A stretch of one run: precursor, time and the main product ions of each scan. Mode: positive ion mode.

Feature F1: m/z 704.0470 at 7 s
below 5%: 510.7147	622.0260
5-20%: 602.0178	645.0177
above 20% of base peak: 644.0093

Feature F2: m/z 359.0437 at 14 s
below 5%: 138.0531	178.0083	271.0633
5-20%: 126.9743	146.0192	160.0357	175.0470	189.0626	226.0088	243.0335	257.0492	270.0522	283.0280	287.0595	315.0536
above 20% of base peak: 132.0032	199.9911	204.0245	255.0329	269.0491	301.0390	359.0435

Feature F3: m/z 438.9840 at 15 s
below 5%: 196.8660	200.0428	200.8619	207.0136	255.0310	256.8225	261.0480	335.0214	337.0381	337.0562	382.0205
5-20%: 80.9486	82.9459	140.9042	154.9685	164.9294	198.8612	199.9895	323.0190	404.0110
above 20% of base peak: 381.0239	403.0078

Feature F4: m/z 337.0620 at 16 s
5-20%: 138.0528	160.0350	164.0310	182.0417	189.0611	190.0087	217.0557	221.0508	221.0876	235.0654	247.0648	261.0465	280.0607
above 20% of base peak: 132.0036	146.0187	175.0458	178.0097	203.0773	204.0247	233.0520	279.0568	337.0622

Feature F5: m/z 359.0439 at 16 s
below 5%: 189.0625	283.0309	302.0397
5-20%: 126.9741	134.0176	146.0189	160.0341	175.0455	226.0071	241.0170	243.0325	255.0318	257.0474	270.0530	287.0589	315.0540
above 20% of base peak: 132.0028	199.9915	204.0247	269.0486	301.0379	359.0437

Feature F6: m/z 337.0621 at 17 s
5-20%: 133.0082	138.0519	160.0352	178.0092	217.0537	221.0513	221.0866	231.0544	233.0516	235.0665	247.0645	261.0461	271.0527	280.0606	317.0580
above 20% of base peak: 132.0034	146.0187	175.0446	203.0765	204.0246	279.0572	337.0619

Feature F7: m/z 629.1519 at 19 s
below 5%: 204.0240	225.0588	247.0678	294.1054	316.0785	331.0460	333.0415	359.0232	368.0161	375.0087	393.0229
5-20%: 160.0607	293.0995	315.0802	338.0667
above 20% of base peak: 337.0629

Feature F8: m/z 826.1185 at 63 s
below 5%: 624.0325	747.0166
5-20%: 189.0740	205.0982	249.0599	623.0330
above 20% of base peak: 188.0721	622.0299

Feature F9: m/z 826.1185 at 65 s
below 5%: 159.0901	175.0360	189.0717	209.0803	624.0294	644.0117
5-20%: 205.0971	249.0594	623.0263
above 20% of base peak: 188.0703	622.0291

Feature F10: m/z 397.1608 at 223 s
below 5%: 232.1732	361.1533
5-20%: 361.1858
above 20% of base peak: 397.1606

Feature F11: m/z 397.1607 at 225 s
below 5%: 234.1512	362.1880
5-20%: 361.1817
above 20% of base peak: 397.1604

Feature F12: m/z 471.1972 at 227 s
below 5%: 122.0590	308.1924
5-20%: 114.0674	435.2188
above 20% of base peak: 471.1975

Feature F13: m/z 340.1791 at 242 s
above 20% of base peak: 204.9330	286.2080

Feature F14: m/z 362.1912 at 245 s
5-20%: 149.0624	338.9056
above 20% of base peak: 260.1668	306.1716	362.1917

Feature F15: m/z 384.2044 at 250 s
5-20%: 82.9465	89.0608
above 20% of base peak: 384.2054

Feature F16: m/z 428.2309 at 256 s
5-20%: 89.0623	425.2220
above 20% of base peak: 428.2297

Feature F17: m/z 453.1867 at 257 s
below 5%: 417.2118
above 20% of base peak: 453.1865

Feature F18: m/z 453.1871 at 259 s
below 5%: 304.1834	417.2077	436.2706	437.2687
5-20%: 453.1846
above 20% of base peak: 450.2422	450.7452	451.2492

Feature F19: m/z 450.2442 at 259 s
below 5%: 233.0661	291.1229	447.7415
5-20%: 447.2339
above 20% of base peak: 450.2448

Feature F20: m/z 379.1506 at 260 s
below 5%: 202.1017	274.1774	320.1911
5-20%: 343.1755
above 20% of base peak: 379.1504

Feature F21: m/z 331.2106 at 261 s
below 5%: 308.9844
5-20%: 329.1930
above 20% of base peak: 331.2087

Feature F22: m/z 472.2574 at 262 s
below 5%: 89.0599	140.0668	144.0779	177.1133	240.1961	290.2142	369.2517	414.2457	419.2285	454.2737	469.2444	470.2613
5-20%: 469.7536
above 20% of base peak: 472.2580

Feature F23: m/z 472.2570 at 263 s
below 5%: 368.2418	414.2479	469.7384
5-20%: 142.9395
above 20% of base peak: 472.2562

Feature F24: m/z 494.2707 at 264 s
below 5%: 112.0787	133.0883	135.0060	152.0724	190.1201	199.0244	233.0258	235.0416	320.1328	321.1298	332.2230	491.2658	491.7647	492.1697	492.2961
5-20%: 491.1626
above 20% of base peak: 494.2699

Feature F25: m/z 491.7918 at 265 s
below 5%: 133.0901	220.9332	221.1377	332.2275	455.1846	469.7530
5-20%: 453.1852	490.1633
above 20% of base peak: 489.1641

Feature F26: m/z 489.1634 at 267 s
below 5%: 345.1931	385.0541	386.0526	417.2018	454.1901	455.1818
5-20%: 453.1840
above 20% of base peak: 489.1622

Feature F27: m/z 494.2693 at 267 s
below 5%: 142.9393	455.1815
5-20%: 89.0581	133.0878	332.2218	453.1871	456.1981	492.2996
above 20% of base peak: 491.1615	492.1628

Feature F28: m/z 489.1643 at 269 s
below 5%: 454.1885	455.1839
5-20%: 453.1870	487.2416
above 20% of base peak: 489.1623

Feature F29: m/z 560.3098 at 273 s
below 5%: 80.9493	111.0440	133.0860	144.0770	199.0188	347.2166	387.2144	388.2170	558.2985
above 20% of base peak: 560.3090

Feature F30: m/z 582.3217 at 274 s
below 5%: 133.0875	371.1631	579.3041
above 20% of base peak: 582.3220

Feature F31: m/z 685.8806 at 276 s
above 20% of base peak: 685.3777	685.8856

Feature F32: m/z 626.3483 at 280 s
below 5%: 331.9535	351.9547	393.9741	394.9764	413.9801	415.9732	455.9852	456.9908	477.0132	478.0012	478.9955	540.0046	542.0113	543.0114	558.0154	559.0027	622.0314	623.3439
5-20%: 541.0095	626.3474
above 20% of base peak: 623.0312	624.0338

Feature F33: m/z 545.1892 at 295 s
5-20%: 509.2124
above 20% of base peak: 545.1900

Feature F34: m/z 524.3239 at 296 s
below 5%: 492.3008
5-20%: 328.2324	360.2510
above 20% of base peak: 524.3196

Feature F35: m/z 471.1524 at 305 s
below 5%: 142.9378	216.1275	399.1975	436.1796	437.1741
5-20%: 164.9214	435.1747
above 20% of base peak: 471.1520

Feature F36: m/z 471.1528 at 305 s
below 5%: 164.9200	241.1055	436.1820	437.1747	468.3008	469.2249
5-20%: 435.1765
above 20% of base peak: 471.1522

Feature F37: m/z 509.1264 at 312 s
below 5%: 327.1792	435.1723	472.1542	473.1517	474.1561	506.2854
5-20%: 471.1528
above 20% of base peak: 507.1290	509.1266

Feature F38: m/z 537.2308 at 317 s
below 5%: 136.9171	149.1352	154.9330	158.9054	164.9220	177.9493	377.2672
5-20%: 199.0223	360.2574	535.2872
above 20% of base peak: 359.2558

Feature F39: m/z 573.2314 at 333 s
5-20%: 380.1904	381.2029	383.2253	398.2031	399.1948	401.2332	573.2310
above 20% of base peak: 379.1899	397.1987

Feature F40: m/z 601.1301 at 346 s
below 5%: 460.8734	599.2999
5-20%: 563.1545	565.1501
above 20% of base peak: 599.1309	601.1305

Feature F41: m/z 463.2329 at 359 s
5-20%: 113.0225	149.0610	159.0289	163.0779	165.0927	175.0769	192.1080	206.1230	219.1367	227.1422	231.1415	232.1418	245.1546	269.1872	288.2043	316.2663
above 20% of base peak: 141.0189	191.1078	205.1219	217.1239	287.1980	461.2539

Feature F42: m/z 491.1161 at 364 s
below 5%: 232.9289	483.8727	489.3365
5-20%: 453.1397	455.1374
above 20% of base peak: 489.1189	491.1163

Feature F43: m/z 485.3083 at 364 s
5-20%: 123.0446	453.1447	482.2763	483.1713
above 20% of base peak: 483.2920	485.3086

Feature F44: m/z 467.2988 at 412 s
below 5%: 147.1178
above 20% of base peak: 465.2812	467.2976

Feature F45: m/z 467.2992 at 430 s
5-20%: 465.2846
above 20% of base peak: 467.2988

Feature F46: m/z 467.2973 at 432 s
below 5%: 315.2321
5-20%: 465.2847
above 20% of base peak: 467.2985

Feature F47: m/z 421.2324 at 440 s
below 5%: 222.0567	322.1407
5-20%: 203.0454	360.2914	419.1815
above 20% of base peak: 146.9815	221.0545	321.1429	421.2326

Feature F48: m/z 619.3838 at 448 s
below 5%: 290.9296	329.9612	333.9476	353.9590	391.9757	395.9665
5-20%: 253.1947	289.9471	331.9540	351.9609	373.9684	393.9735	413.9789	415.9734	439.3240	455.9890	475.9960	541.0096	617.3681
above 20% of base peak: 477.9904	540.0071	558.0192

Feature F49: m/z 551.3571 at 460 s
below 5%: 551.2585
5-20%: 551.6432
above 20% of base peak: 550.6298	551.3547

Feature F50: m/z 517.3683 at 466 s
below 5%: 80.9493	252.8944	343.2215	447.2352
5-20%: 446.2302
above 20% of base peak: 517.3716

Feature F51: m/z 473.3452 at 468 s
below 5%: 113.0583
above 20% of base peak: 140.0380	473.3448

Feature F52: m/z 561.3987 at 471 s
below 5%: 82.9447
above 20% of base peak: 561.3982

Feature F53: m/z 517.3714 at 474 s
5-20%: 139.1127	343.2216	368.3552	515.3359
above 20% of base peak: 517.3715

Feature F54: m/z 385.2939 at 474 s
below 5%: 355.2168
5-20%: 298.2805	324.3256
above 20% of base peak: 297.2799	385.2924

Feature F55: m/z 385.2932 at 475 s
below 5%: 325.3228
5-20%: 298.2812	324.3270	355.2228
above 20% of base peak: 297.2779	385.2928

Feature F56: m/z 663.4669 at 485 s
below 5%: 661.4285
above 20% of base peak: 663.4652

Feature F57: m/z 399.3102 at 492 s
below 5%: 164.9230	397.2040
above 20% of base peak: 311.2941	312.2969	399.3090

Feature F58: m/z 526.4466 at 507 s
below 5%: 80.9481	200.1368	524.5980
5-20%: 284.2661	523.6020
above 20% of base peak: 199.1323	283.2638	526.4463

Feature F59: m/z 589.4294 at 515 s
below 5%: 343.2269
5-20%: 519.2599
above 20% of base peak: 587.5504	589.4310

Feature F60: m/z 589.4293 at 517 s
5-20%: 423.2872	519.2640	529.2841
above 20% of base peak: 587.5506	589.4265

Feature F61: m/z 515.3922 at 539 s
below 5%: 80.9452
5-20%: 256.2663	513.3576
above 20% of base peak: 515.3901

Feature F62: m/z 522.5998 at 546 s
5-20%: 184.8874
above 20% of base peak: 522.5989

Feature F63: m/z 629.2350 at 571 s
5-20%: 211.0990	267.1204	295.1471	299.1120	332.1085	344.1081	627.4191	629.2371
above 20% of base peak: 331.1021	343.1039

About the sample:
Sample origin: Homo sapiens
Instrument: maXis
Preparation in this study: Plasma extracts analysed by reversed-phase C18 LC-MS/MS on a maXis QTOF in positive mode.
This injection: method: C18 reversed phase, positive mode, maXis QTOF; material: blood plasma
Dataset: ONR - Human-Plasma - QTOF
